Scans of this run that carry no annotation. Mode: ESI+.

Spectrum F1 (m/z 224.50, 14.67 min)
67.053/0.151,
81.068/0.192,
87.043/0.137,
91.054/0.215,
93.069/0.142,
95.084/0.184,
109.099/0.138,
129.074/0.192,
133.101/0.178,
135.117/0.149,
141.000/0.161,
145.097/0.136,
149.023/1.000,
155.105/0.150,
158.025/0.156,
159.066/0.309,
161.095/0.167,
165.054/0.319,
175.145/0.159,
189.160/0.202,
193.157/0.152,
205.157/0.542,
206.167/0.135,
207.169/0.292,
208.175/0.172,
211.165/0.148,
217.107/0.166,
219.175/0.166

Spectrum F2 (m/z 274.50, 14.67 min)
67.054/0.034,
81.069/0.034,
95.086/0.038,
109.102/0.025,
121.029/0.044,
121.102/0.027,
131.086/0.023,
133.101/0.024,
135.119/0.024,
147.118/0.027,
149.024/1.000,
149.134/0.026,
150.027/0.108,
159.119/0.024,
201.047/0.037,
205.088/0.070,
209.120/0.032,
227.199/0.034,
239.156/0.026,
241.182/0.025,
251.200/0.036,
252.167/0.025,
254.253/0.034,
255.217/0.025,
256.303/0.079,
261.220/0.035,
269.229/0.025,
271.246/0.054

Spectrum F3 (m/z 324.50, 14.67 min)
81.070/0.047,
95.086/0.059,
109.103/0.039,
113.059/0.069,
113.095/0.045,
121.103/0.049,
133.102/0.040,
135.117/0.041,
137.133/0.033,
147.117/0.031,
149.131/0.045,
150.116/0.036,
167.145/0.033,
171.107/0.038,
243.207/0.047,
261.225/0.082,
275.200/0.065,
277.218/0.073,
279.232/1.000,
280.234/0.242,
283.179/0.051,
293.211/0.041,
295.229/0.069,
297.243/0.152,
298.242/0.037,
313.151/0.033,
314.272/0.061,
314.344/0.124

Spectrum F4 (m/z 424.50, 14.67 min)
69.032/0.061,
83.048/0.032,
93.069/0.047,
105.068/0.734,
106.072/0.068,
111.043/0.033,
119.047/0.029,
121.064/0.607,
122.067/0.063,
129.053/0.103,
147.064/0.158,
149.022/0.027,
221.081/0.033,
267.122/0.297,
268.124/0.065,
281.102/0.065,
369.169/0.042,
387.179/1.000,
388.184/0.333,
389.182/0.081,
404.209/0.086,
405.207/0.044,
405.258/0.033,
407.201/0.030,
409.161/0.694,
410.164/0.226,
411.163/0.038,
414.304/0.025

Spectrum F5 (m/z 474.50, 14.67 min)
147.064/0.274,
149.130/0.145,
161.130/0.161,
215.176/0.146,
221.082/0.179,
271.241/1.000,
289.249/0.173,
341.017/0.601,
342.020/0.211,
369.125/0.138,
387.250/0.154,
411.266/0.140,
429.085/0.505,
430.092/0.139,
431.090/0.163,
445.115/0.508,
446.117/0.196,
447.111/0.220,
453.217/0.158,
455.228/0.133,
459.182/0.139,
459.282/0.139,
460.186/0.129,
461.313/0.188,
463.207/0.134,
465.280/0.365,
467.187/0.170,
469.233/0.296

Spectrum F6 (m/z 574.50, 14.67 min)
180.104/0.313,
303.171/0.525,
361.274/0.246,
367.291/0.210,
468.249/0.252,
528.176/0.238,
541.403/0.332,
546.194/0.349,
551.250/0.273,
551.485/0.226,
553.247/0.304,
555.289/0.267,
555.377/0.268,
558.327/0.252,
558.421/1.000,
559.211/0.948,
559.315/0.322,
559.434/0.376,
560.211/0.376,
560.318/0.314,
561.193/0.284,
563.361/0.362,
565.267/0.230,
569.275/0.216,
571.228/0.209,
571.292/0.271,
571.410/0.316,
572.403/0.334

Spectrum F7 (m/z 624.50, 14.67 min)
221.085/0.166,
281.056/0.194,
337.239/0.200,
355.071/0.590,
356.070/0.316,
441.134/0.148,
571.255/0.251,
601.296/0.378,
601.505/0.157,
602.152/0.613,
603.164/0.168,
604.160/0.184,
606.299/0.247,
607.302/0.189,
609.330/0.190,
610.186/0.984,
611.187/1.000,
612.184/0.609,
612.259/0.170,
613.185/0.212,
613.317/0.223,
614.285/0.302,
615.311/0.228,
615.416/0.222,
617.267/0.426,
618.258/0.213,
619.163/0.155,
622.362/0.197

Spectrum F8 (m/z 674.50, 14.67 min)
272.263/0.198,
302.209/0.315,
337.229/0.276,
341.018/0.299,
353.206/0.210,
429.083/0.368,
430.086/0.200,
651.246/0.235,
651.350/0.680,
652.392/0.254,
653.282/0.582,
654.124/0.196,
654.358/0.198,
655.222/0.207,
655.302/0.326,
655.402/0.294,
656.481/0.196,
657.303/1.000,
658.300/0.277,
659.351/0.276,
660.362/0.295,
663.300/0.238,
663.409/0.198,
665.330/0.586,
669.241/0.219,
669.432/0.219,
672.261/0.199,
672.317/0.240

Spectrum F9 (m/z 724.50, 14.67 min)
184.073/0.253,
409.158/1.000,
410.165/0.330,
416.217/0.278,
425.137/0.657,
545.278/0.169,
701.206/0.325,
701.356/0.202,
702.195/0.246,
702.336/0.414,
703.348/0.273,
703.579/0.256,
704.367/0.326,
704.407/0.176,
705.133/0.246,
705.379/0.282,
707.328/0.266,
711.387/0.186,
713.384/0.178,
715.391/0.267,
717.362/0.543,
718.204/0.417,
718.326/0.178,
718.487/0.160,
719.378/0.195,
721.378/0.197,
721.418/0.178,
722.439/0.195

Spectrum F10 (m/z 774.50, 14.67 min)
86.096/0.138,
120.080/0.299,
136.075/0.170,
387.176/0.200,
404.201/0.214,
409.161/1.000,
410.160/0.177,
416.213/0.336,
425.136/0.494,
426.131/0.150,
729.480/0.169,
752.454/0.139,
755.263/0.132,
755.371/0.146,
756.369/0.158,
758.207/0.199,
758.368/0.159,
759.208/0.134,
760.428/0.159,
761.362/0.173,
761.486/0.173,
763.374/0.381,
765.352/0.140,
768.454/0.161,
769.476/0.249,
770.468/0.208,
771.385/0.134,
771.456/0.173

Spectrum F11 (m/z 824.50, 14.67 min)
86.098/0.045,
120.081/0.203,
129.102/0.046,
136.076/0.121,
248.128/0.046,
398.201/0.079,
399.188/0.046,
416.214/0.182,
417.224/0.045,
425.139/1.000,
426.141/0.271,
427.140/0.114,
712.351/0.047,
740.383/0.095,
800.564/0.047,
801.346/0.047,
803.422/0.049,
804.417/0.050,
805.435/0.046,
806.554/0.050,
809.366/0.044,
811.335/0.046,
812.550/0.042,
813.379/0.050,
816.424/0.046,
819.504/0.049,
820.358/0.043,
820.501/0.069

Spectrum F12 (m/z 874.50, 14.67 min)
86.096/0.341,
120.081/0.952,
129.102/0.218,
136.076/0.703,
147.076/0.246,
248.126/0.339,
270.146/0.232,
288.159/0.239,
398.204/0.324,
416.213/1.000,
417.217/0.221,
526.259/0.227,
556.268/0.187,
627.321/0.180,
645.320/0.197,
684.322/0.304,
702.340/0.507,
703.347/0.210,
731.390/0.196,
740.372/0.206,
851.454/0.206,
854.159/0.205,
854.446/0.248,
856.537/0.243,
859.136/0.191,
861.419/0.196,
865.435/0.196,
868.122/0.197

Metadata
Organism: Homo sapiens
MS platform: TripleTOF 5600+
Method: SWATH positive mode
Clinical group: NASH with hepatocellular carcinoma
Material: serum
Data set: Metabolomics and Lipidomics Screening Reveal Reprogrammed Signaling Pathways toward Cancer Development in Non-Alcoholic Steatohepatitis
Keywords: NASH, HCC, Cancer, Metabolomics
Accession: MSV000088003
